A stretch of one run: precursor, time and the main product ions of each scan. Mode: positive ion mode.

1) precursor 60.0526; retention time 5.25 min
{"ms2": {"60.0809": 53, "60.0527": 100, "60.0446": 48}}

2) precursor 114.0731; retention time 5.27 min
{"ms2": {"108.9582": 15, "91.0572": 21, "90.9475": 65, "86.0712": 3, "73.0467": 5, "72.9371": 100, "72.0808": 3, "68.0495": 2}}

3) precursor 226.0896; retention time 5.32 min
{"ms2": {"226.0894": 51, "201.0416": 12, "199.0257": 7, "184.0247": 14, "161.0091": 7, "159.9880": 9, "158.9930": 10, "141.9777": 100, "118.9621": 12, "116.9659": 6, "57.8927": 4}}

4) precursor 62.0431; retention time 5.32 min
{"ms2": {"62.0432": 100, "62.0369": 70, "62.0321": 18}}

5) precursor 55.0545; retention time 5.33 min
{"ms2": {"55.0545": 100, "53.0389": 37, "53.0025": 15, "51.0233": 2}}

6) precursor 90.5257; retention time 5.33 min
{"ms2": {"81.0004": 3, "79.0209": 5, "73.0467": 23, "72.9371": 100, "72.0808": 26, "71.9294": 8, "65.0387": 4, "62.9898": 2, "61.0106": 4, "55.9347": 4, "55.0544": 2}}

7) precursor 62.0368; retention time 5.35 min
{"ms2": {"62.0368": 100, "59.5213": 7, "57.9938": 5, "54.1012": 5, "51.6400": 5}}

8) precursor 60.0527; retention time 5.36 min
{"ms2": {"60.0809": 60, "60.0527": 100, "60.0446": 53, "59.9304": 1}}

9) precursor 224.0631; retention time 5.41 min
{"ms2": {"224.0618": 41, "208.0335": 5, "201.0598": 41, "199.0442": 100, "197.0287": 35, "185.0275": 8, "182.0286": 14, "159.0133": 17, "156.9973": 98, "142.9818": 19, "139.9819": 51, "138.9865": 5, "116.9661": 39, "98.9560": 6}}

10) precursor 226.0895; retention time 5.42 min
{"ms2": {"226.0896": 54, "205.7903": 4, "203.0567": 6, "201.0416": 6, "190.1431": 5, "184.0256": 10, "161.0084": 9, "158.9940": 15, "141.9778": 100, "139.9819": 5, "118.9619": 11, "116.9663": 9}}

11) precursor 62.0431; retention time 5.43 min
{"ms2": {"62.0432": 100, "59.9069": 3, "54.8838": 3, "54.5237": 3}}

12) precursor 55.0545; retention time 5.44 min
{"ms2": {"55.0545": 100, "53.0389": 39, "53.0025": 16, "51.0234": 1}}

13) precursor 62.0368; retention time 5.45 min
{"ms2": {"62.3857": 3, "62.0432": 100, "62.0368": 74, "62.0321": 18, "61.7636": 3}}

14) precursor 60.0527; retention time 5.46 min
{"ms2": {"60.0527": 100, "54.0059": 1}}

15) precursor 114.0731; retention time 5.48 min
{"ms2": {"108.9582": 17, "91.0572": 17, "90.9476": 68, "73.0467": 4, "72.9371": 100, "72.0808": 4}}

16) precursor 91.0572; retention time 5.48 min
{"ms2": {"91.0580": 97, "81.0002": 3, "79.0209": 7, "73.0468": 29, "72.9371": 100, "65.0387": 5, "62.9897": 2, "61.0106": 3, "55.9346": 3}}

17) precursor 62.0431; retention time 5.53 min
{"ms2": {"62.0432": 100, "59.8069": 3, "50.2420": 3}}

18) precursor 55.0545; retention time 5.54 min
{"ms2": {"55.0545": 100, "53.0389": 35, "53.0025": 18, "51.0232": 1}}

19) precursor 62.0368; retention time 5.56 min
{"ms2": {"62.0368": 100, "59.8183": 5, "58.6649": 5, "54.0159": 4, "53.9303": 5}}

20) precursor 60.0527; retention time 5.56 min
{"ms2": {"60.0810": 59, "60.0527": 100, "60.0446": 48, "59.9304": 1}}

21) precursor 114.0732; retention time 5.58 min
{"ms2": {"108.9582": 16, "91.0572": 17, "90.9476": 66, "73.0467": 4, "72.9371": 100, "72.0807": 3}}

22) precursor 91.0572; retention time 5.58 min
{"ms2": {"91.0579": 97, "81.0002": 4, "79.0209": 6, "73.0839": 2, "73.0467": 30, "72.9371": 100, "65.0387": 4, "62.9899": 3, "61.0106": 4, "55.9347": 3}}

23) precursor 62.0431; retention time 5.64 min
{"ms2": {"62.0432": 100, "59.6287": 3}}

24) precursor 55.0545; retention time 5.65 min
{"ms2": {"55.0545": 100, "53.0389": 36, "53.0025": 16, "51.0234": 1}}

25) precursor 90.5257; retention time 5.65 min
{"ms2": {"81.0001": 4, "79.0209": 6, "73.0467": 19, "72.9371": 100, "72.0807": 19, "71.9293": 8, "65.0387": 3, "62.9898": 4, "61.0106": 2, "55.9346": 3}}

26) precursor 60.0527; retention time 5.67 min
{"ms2": {"60.0527": 100, "54.0059": 1}}

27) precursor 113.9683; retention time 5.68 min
{"ms2": {"113.9688": 10, "108.9582": 16, "91.0573": 19, "90.9476": 67, "78.9997": 2, "77.9919": 5, "77.0026": 3, "75.9948": 5, "73.0467": 4, "72.9371": 100, "72.0808": 3}}

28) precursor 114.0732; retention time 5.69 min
{"ms2": {"108.9582": 16, "91.0572": 15, "90.9476": 68, "78.9997": 3, "77.9918": 6, "77.0026": 3, "75.9948": 5, "73.0468": 3, "72.9371": 100, "72.0807": 3}}

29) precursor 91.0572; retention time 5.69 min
{"ms2": {"91.0581": 76, "91.0534": 11, "81.0001": 4, "79.0210": 7, "73.0468": 25, "72.9371": 100, "65.0387": 5, "62.9899": 2, "61.0106": 3, "55.9348": 3}}

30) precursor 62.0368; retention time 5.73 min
{"ms2": {"62.0369": 100, "56.4442": 4}}

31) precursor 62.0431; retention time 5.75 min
{"ms2": {"62.0432": 100, "53.1934": 3}}

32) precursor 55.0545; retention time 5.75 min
{"ms2": {"55.0545": 100, "53.0389": 40, "53.0137": 2, "53.0025": 17, "51.0232": 2}}

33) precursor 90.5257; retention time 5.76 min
{"ms2": {"81.0000": 3, "79.0209": 5, "73.0468": 24, "72.9371": 100, "72.0808": 20, "71.9292": 8, "65.0387": 4, "62.9899": 4, "61.0106": 2, "55.9347": 2}}

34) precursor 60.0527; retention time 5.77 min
{"ms2": {"60.0527": 100, "54.0058": 1, "52.0724": 1}}

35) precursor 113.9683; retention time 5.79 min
{"ms2": {"113.9688": 8, "108.9581": 18, "91.0572": 17, "90.9475": 63, "86.0711": 2, "78.9997": 2, "77.9918": 5, "77.0025": 2, "75.9947": 4, "73.0467": 4, "72.9370": 100, "72.0807": 3}}

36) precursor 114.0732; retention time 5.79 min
{"ms2": {"108.9581": 17, "91.0572": 18, "90.9475": 63, "86.0712": 2, "86.0600": 2, "78.9996": 3, "77.9919": 5, "77.0025": 2, "75.9947": 4, "73.0467": 5, "72.9370": 100, "72.0808": 3}}

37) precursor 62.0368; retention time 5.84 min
{"ms2": {"62.0368": 100, "59.5212": 8, "53.3600": 5, "53.3574": 5}}

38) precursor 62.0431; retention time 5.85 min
{"ms2": {"62.0432": 100, "53.8558": 3, "51.6277": 3}}

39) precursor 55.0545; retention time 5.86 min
{"ms2": {"55.0545": 100, "53.0389": 39, "53.0025": 17, "51.0232": 1}}

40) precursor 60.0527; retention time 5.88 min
{"ms2": {"60.0527": 100, "54.0057": 1}}

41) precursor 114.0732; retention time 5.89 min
{"ms2": {"108.9581": 18, "91.0572": 17, "90.9475": 68, "73.0467": 4, "72.9371": 100, "72.0807": 3}}

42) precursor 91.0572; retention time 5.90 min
{"ms2": {"91.0579": 99, "81.0002": 4, "79.0209": 6, "77.0053": 2, "73.0467": 29, "72.9370": 100, "65.0387": 3, "62.9899": 2, "61.0104": 4, "55.9346": 2}}

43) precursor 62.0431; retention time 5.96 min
{"ms2": {"62.0431": 100, "59.5212": 6, "54.0792": 3, "53.4585": 3, "50.2147": 3}}

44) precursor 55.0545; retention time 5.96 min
{"ms2": {"55.0545": 100, "53.0389": 34, "53.0025": 18, "51.0232": 1}}

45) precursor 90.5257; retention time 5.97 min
{"ms2": {"81.0001": 3, "79.0209": 5, "73.0467": 18, "72.9370": 100, "72.0807": 20, "71.9292": 9, "70.0651": 2, "65.0386": 4, "62.9899": 3, "61.0105": 3, "55.9347": 2}}

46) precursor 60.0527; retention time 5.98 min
{"ms2": {"60.0809": 53, "60.0527": 100, "60.0446": 52}}

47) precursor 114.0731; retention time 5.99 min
{"ms2": {"108.9581": 16, "91.0572": 16, "90.9476": 70, "73.0467": 4, "72.9370": 100, "72.0807": 3}}

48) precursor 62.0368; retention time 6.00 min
{"ms2": {"62.0369": 100, "53.9129": 5, "50.7478": 5}}

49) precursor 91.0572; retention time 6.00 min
{"ms2": {"91.0580": 78, "81.0003": 3, "79.0209": 5, "73.0840": 2, "73.0467": 26, "72.9371": 100, "65.0387": 3, "62.9898": 4, "61.0105": 3, "55.9346": 2}}

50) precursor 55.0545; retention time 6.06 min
{"ms2": {"55.0545": 100, "53.0389": 40, "53.0025": 19, "51.0233": 1}}

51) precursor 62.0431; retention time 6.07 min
{"ms2": {"62.0431": 100, "58.4868": 3, "57.3371": 3}}

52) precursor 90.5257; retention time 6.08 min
{"ms2": {"81.0002": 4, "79.0208": 8, "73.0467": 24, "72.9371": 100, "72.0807": 22, "71.9293": 8, "65.0386": 3, "62.9898": 4, "61.0105": 2}}

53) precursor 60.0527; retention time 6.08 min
{"ms2": {"60.0527": 100, "54.0059": 2}}

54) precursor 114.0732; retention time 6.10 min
{"ms2": {"108.9582": 18, "91.0573": 22, "90.9476": 66, "86.0712": 3, "73.0467": 6, "72.9371": 100, "72.0807": 4}}

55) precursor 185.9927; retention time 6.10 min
{"ms2": {"168.0152": 61, "131.9746": 39, "126.0549": 100, "114.0549": 97, "113.9633": 46, "85.0283": 97}}

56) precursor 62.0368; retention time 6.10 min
{"ms2": {"62.0369": 100, "52.4782": 5}}

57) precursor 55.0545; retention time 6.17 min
{"ms2": {"55.0545": 100, "53.0389": 39, "53.0025": 19, "51.0234": 1}}

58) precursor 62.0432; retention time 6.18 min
{"ms2": {"62.0432": 100, "54.3230": 4, "53.9177": 4}}

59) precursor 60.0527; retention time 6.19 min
{"ms2": {"60.0527": 100, "54.0058": 1}}

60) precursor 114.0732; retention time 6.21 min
{"ms2": {"108.9581": 17, "91.0572": 22, "90.9475": 67, "86.0712": 2, "73.0467": 6, "72.9371": 100, "72.0807": 4}}

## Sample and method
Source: Homo sapiens
Method: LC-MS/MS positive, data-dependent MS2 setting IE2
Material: serum
Project: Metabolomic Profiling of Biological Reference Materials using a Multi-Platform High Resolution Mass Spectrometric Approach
